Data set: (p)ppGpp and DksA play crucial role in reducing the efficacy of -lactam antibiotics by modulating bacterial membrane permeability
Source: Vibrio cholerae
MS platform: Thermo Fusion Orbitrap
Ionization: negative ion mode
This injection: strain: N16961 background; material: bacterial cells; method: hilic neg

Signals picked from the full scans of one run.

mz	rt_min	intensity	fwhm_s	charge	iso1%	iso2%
672.4584	1.32	1.2e4	14	-	-	-
273.1346	1.32	9.7e3	11	-	-	-
243.1239	1.32	8.9e3	11	-	-	-
213.1132	1.32	8.0e3	9	-	-	-
245.1396	1.32	6.0e3	7	-	-	-
299.1501	1.32	5.6e3	7	-	-	-
124.0402	1.32	5.6e3	28	-	-	-
409.2364	1.35	4.7e4	9	1	23	-
227.0133	1.35	4.3e4	5	-	-	-
422.2317	1.35	4.3e4	5	-	-	-
548.2399	1.35	4.2e4	7	-	-	-
676.4566	1.35	4.0e4	7	-	-	-
342.2400	1.35	3.5e4	7	-	-	-
436.2414	1.35	2.8e4	7	2	51	-
195.0411	1.35	2.7e4	5	-	-	-
440.2424	1.35	2.2e4	7	-	-	-
466.2578	1.35	2.1e4	7	-	-	-
145.0504	1.35	2.1e4	7	-	-	-
407.2205	1.35	2.0e4	9	-	-	-
313.1292	1.35	1.8e4	7	-	-	-
678.4731	1.35	1.6e4	7	-	-	-
173.1182	1.35	1.6e4	9	-	-	-
435.2521	1.35	1.6e4	7	-	-	-
438.2626	1.35	1.4e4	5	-	-	-
349.1063	1.35	1.3e4	5	-	-	-
199.0976	1.35	1.2e4	14	-	-	-
171.0661	1.35	1.1e4	19	-	-	-
206.0823	1.35	1.0e4	7	-	-	-
317.1262	1.35	1.0e4	9	-	-	-
371.1208	1.35	1.0e4	12	-	-	-
315.1814	1.35	9.3e3	11	-	-	-
215.0926	1.35	8.2e3	7	-	-	-
576.2712	1.38	3.4e4	7	-	-	-
224.1657	1.38	3.2e4	9	-	-	-
172.0978	1.38	3.2e4	7	-	-	-
127.0399	1.38	2.5e4	9	-	-	-
760.4096	1.38	1.6e4	12	1	30	-
161.0818	1.38	1.4e4	7	-	-	-
157.0505	1.38	1.2e4	12	-	-	-
145.0141	1.38	1.1e4	11	-	-	-
127.0763	1.38	8.6e3	16	-	-	-
164.0716	1.38	7.2e3	32	-	-	-
100.0038	1.38	6.1e3	12	-	-	-
314.2087	1.41	4.2e4	7	-	-	-
526.2111	1.41	3.2e4	9	-	-	-
762.4256	1.41	2.4e4	14	1	49	-
117.0556	1.41	2.4e4	16	-	-	-
328.2244	1.41	1.7e4	7	-	-	-
114.0559	1.41	1.0e4	9	-	-	-
236.9713	1.41	9.2e3	21	-	-	-
218.9598	1.41	8.7e3	16	-	-	-
139.9754	1.41	8.1e3	34	-	-	-
187.0098	1.41	7.5e3	12	-	-	-
158.0821	1.41	7.1e3	23	-	-	-
173.0819	1.41	6.7e3	18	-	-	-
374.2220	1.41	4.8e3	9	-	-	-
101.0242	1.44	4.4e4	23	-	-	-
232.9755	1.44	4.2e4	16	-	-	-
96.9696	1.44	3.5e4	25	-	-	-
202.9874	1.44	2.3e4	19	-	-	-
234.9759	1.44	2.2e4	21	-	-	-
201.0255	1.44	1.8e4	19	-	-	-
98.9667	1.44	1.4e4	21	-	-	-
144.9233	1.44	1.4e4	23	-	-	-
112.9879	1.44	1.3e4	23	-	-	-
171.9469	1.44	1.2e4	12	-	-	-
296.0824	1.44	1.1e4	14	-	-	-
227.0050	1.44	9.0e3	27	-	-	-
143.0348	1.44	8.9e3	25	-	-	-
693.4716	1.44	8.7e3	21	-	-	-
391.0212	1.44	8.4e3	39	-	-	-
95.0249	1.44	8.1e3	16	-	-	-
163.8973	1.44	6.8e3	14	-	-	-
285.2711	1.44	6.7e3	23	-	-	-
625.5053	1.44	4.8e3	18	-	-	-
143.9155	1.47	4.8e4	12	-	-	-
134.0471	1.47	3.1e4	34	-	-	-
99.9256	1.47	2.8e4	25	-	-	-
720.4909	1.47	2.8e4	27	-	-	-
134.9433	1.47	1.8e4	23	-	-	-
231.9504	1.47	1.6e4	11	-	-	-
356.1036	1.47	1.5e4	18	-	-	-
179.0381	1.47	1.4e4	25	-	-	-
645.4508	1.47	1.4e4	25	1	52	-
158.9950	1.47	1.1e4	35	-	-	-
184.9858	1.47	1.1e4	9	-	-	-
135.9023	1.47	1.0e4	14	-	-	-
162.9381	1.47	9.9e3	12	-	-	-
334.0562	1.47	9.0e3	25	-	-	-
382.1370	1.47	8.8e3	9	-	-	-
342.0879	1.47	8.2e3	12	-	-	-
172.9578	1.47	5.7e3	18	-	-	-
200.1737	1.47	5.1e3	14	-	-	-
162.0784	1.50	3.5e4	16	-	-	-
340.1264	1.50	3.3e4	14	1	17	-
160.9412	1.50	2.9e4	14	-	-	-
120.9276	1.50	2.2e4	18	-	-	-
294.1210	1.50	2.0e4	14	-	-	-
331.1009	1.50	1.6e4	23	-	-	-
170.9700	1.50	1.1e4	12	-	-	-
